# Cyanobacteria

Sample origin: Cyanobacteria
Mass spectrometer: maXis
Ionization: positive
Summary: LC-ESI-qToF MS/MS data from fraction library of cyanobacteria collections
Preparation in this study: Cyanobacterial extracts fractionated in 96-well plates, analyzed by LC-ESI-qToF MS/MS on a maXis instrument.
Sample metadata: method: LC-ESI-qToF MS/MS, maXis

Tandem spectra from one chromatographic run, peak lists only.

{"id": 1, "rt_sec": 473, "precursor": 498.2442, "mz_array": [496.261,495.569,495.296,466.282,442.742,351.238,329.210,226.951,198.047,122.064], "intensity_array": [100,49,36,27,26,37,27,44,26,30]}

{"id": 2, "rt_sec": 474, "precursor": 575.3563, "mz_array": [495.292,494.289,467.260,450.251,438.271,362.112,343.196,321.184,299.234,299.191], "intensity_array": [36,100,12,12,10,9,13,14,9,23]}

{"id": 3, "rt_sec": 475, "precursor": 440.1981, "mz_array": [438.261,437.234,381.272,373.218,317.111,293.188,229.215,199.227,197.154,147.051], "intensity_array": [100,33,16,17,16,17,12,13,13,13]}

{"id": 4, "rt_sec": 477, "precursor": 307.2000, "mz_array": [305.245,305.162,223.170,219.211,193.160,163.144,161.134,159.113,135.124,117.074], "intensity_array": [71,100,28,28,28,30,28,29,32,37]}

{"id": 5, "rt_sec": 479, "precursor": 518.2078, "mz_array": [516.279,451.263,450.261,439.353,432.168,403.325,219.169,205.160,201.164,65.073], "intensity_array": [8,35,100,7,6,6,6,13,6,7]}

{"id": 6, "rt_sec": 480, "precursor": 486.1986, "mz_array": [451.257,335.096,280.121,235.148,209.140,197.068,197.040,183.137,162.071,143.083], "intensity_array": [100,69,82,77,67,79,69,67,84,66]}

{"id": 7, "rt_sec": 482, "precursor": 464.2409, "mz_array": [421.886,421.142,289.129,246.113,237.116,215.188,176.145,170.119,135.001,129.089], "intensity_array": [65,65,100,66,60,75,68,66,77,75]}

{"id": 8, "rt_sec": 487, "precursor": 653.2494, "mz_array": [651.439,651.339,639.269,580.259,579.261,457.715,413.225,349.210,226.953,85.113], "intensity_array": [30,36,28,40,100,27,27,59,43,29]}

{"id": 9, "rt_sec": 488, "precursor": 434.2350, "mz_array": [431.338,431.277,416.262,415.270,389.735,347.148,344.187,332.086,309.182,236.112], "intensity_array": [77,100,65,60,71,59,60,61,59,61]}

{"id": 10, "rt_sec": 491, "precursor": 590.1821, "mz_array": [588.228,510.306,509.304,508.300,480.266,342.750,341.201,335.163,334.167,220.089], "intensity_array": [40,10,52,100,19,10,10,9,15,10]}

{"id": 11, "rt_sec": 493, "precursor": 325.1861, "mz_array": [323.188,257.101,245.725,191.180,165.127,145.043,144.067,142.094,135.079,97.101], "intensity_array": [73,80,73,81,71,83,71,93,100,75]}

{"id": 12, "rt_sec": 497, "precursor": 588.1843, "mz_array": [510.312,509.307,508.301,481.272,480.270,464.280,440.274,334.164,289.126,150.128], "intensity_array": [7,41,100,7,18,4,3,3,6,6]}

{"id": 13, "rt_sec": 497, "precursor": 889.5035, "mz_array": [466.278,465.279,464.276,451.290,450.286,449.285,448.282], "intensity_array": [3,17,62,2,6,32,100]}

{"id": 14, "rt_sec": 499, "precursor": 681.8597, "mz_array": [592.301,463.274,461.763,461.265,434.196,333.673,333.153,323.169,241.128,95.085], "intensity_array": [22,33,90,100,66,21,40,42,63,36]}

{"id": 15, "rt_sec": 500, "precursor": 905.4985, "mz_array": [682.416,681.910,467.287,466.284,465.282,465.020,464.281,289.129], "intensity_array": [1,1,2,19,89,3,100,1]}

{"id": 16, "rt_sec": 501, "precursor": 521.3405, "mz_array": [464.277,441.286,440.279,283.207,265.191,227.182,173.131,135.114,113.059,105.069], "intensity_array": [30,23,100,20,38,23,48,20,24,22]}

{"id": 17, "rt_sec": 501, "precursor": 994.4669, "mz_array": [556.258,555.262,554.260,553.254,466.312,465.275,464.277,325.201,263.217,226.949], "intensity_array": [3,10,26,100,4,6,23,5,4,5]}

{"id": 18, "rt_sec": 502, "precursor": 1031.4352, "mz_array": [591.228,590.226,589.235,588.229,554.256,510.307,509.305,508.302,465.279,464.276], "intensity_array": [22,57,11,43,6,12,49,100,9,22]}

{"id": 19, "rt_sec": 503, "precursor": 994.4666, "mz_array": [575.236,574.223,573.245,570.237,555.263,554.258,553.253,492.308,464.278,448.278], "intensity_array": [18,13,16,17,13,46,100,26,30,36]}

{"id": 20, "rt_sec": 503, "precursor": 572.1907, "mz_array": [570.313,569.325,525.216,495.316,494.283,493.313,492.307,251.990,232.124,150.126], "intensity_array": [13,23,10,10,37,23,100,11,12,18]}

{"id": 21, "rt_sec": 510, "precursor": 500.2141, "mz_array": [498.234,497.270,496.593,465.274,464.274,423.247,226.951,158.968,136.042,123.122], "intensity_array": [100,13,12,33,59,11,39,11,11,11]}

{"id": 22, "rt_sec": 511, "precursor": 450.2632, "mz_array": [448.280,447.350,447.244,322.152,226.950,207.107,188.892,145.024,135.066,109.104], "intensity_array": [100,6,7,7,7,5,5,5,5,5]}

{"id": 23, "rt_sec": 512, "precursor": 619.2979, "mz_array": [504.295,503.294,461.312,460.305,459.297,442.300,441.295,381.279,262.130,213.004], "intensity_array": [41,37,45,53,40,100,96,46,56,33]}

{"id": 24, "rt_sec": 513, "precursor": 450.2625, "mz_array": [448.280,447.342,447.300,447.257,419.237,371.256,313.209,226.946,219.090,200.899], "intensity_array": [100,9,6,7,6,14,6,6,8,6]}

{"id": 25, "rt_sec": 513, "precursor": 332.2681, "mz_array": [330.245,314.260,279.232,218.210,188.117,183.115,165.990,129.076,122.094,105.069], "intensity_array": [62,58,47,48,42,48,44,53,90,100]}

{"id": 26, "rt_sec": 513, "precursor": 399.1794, "mz_array": [363.112,335.215,307.872,199.143,193.210,176.156,170.119,152.156,137.976,137.092], "intensity_array": [69,79,69,69,79,70,78,100,82,69]}

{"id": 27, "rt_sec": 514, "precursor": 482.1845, "mz_array": [480.513,480.271,479.321,451.391,446.358,436.181,430.701,412.660,333.212,257.114], "intensity_array": [51,68,100,40,39,92,43,37,38,51]}

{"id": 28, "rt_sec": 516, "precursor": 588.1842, "mz_array": [573.411,510.312,509.307,508.303,463.262,462.263,387.192,386.194,384.174,358.160], "intensity_array": [3,5,32,100,4,5,4,9,4,5]}

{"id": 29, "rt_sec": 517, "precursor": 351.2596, "mz_array": [349.182,336.302,313.127,309.208,307.213,211.176,185.157,171.024,124.126,112.990], "intensity_array": [100,14,15,26,14,19,15,18,18,17]}

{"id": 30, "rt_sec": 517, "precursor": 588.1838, "mz_array": [533.269,509.308,508.303,482.292,463.260,454.309,452.267,430.685,386.191,277.185], "intensity_array": [9,34,100,8,8,7,8,7,26,6]}
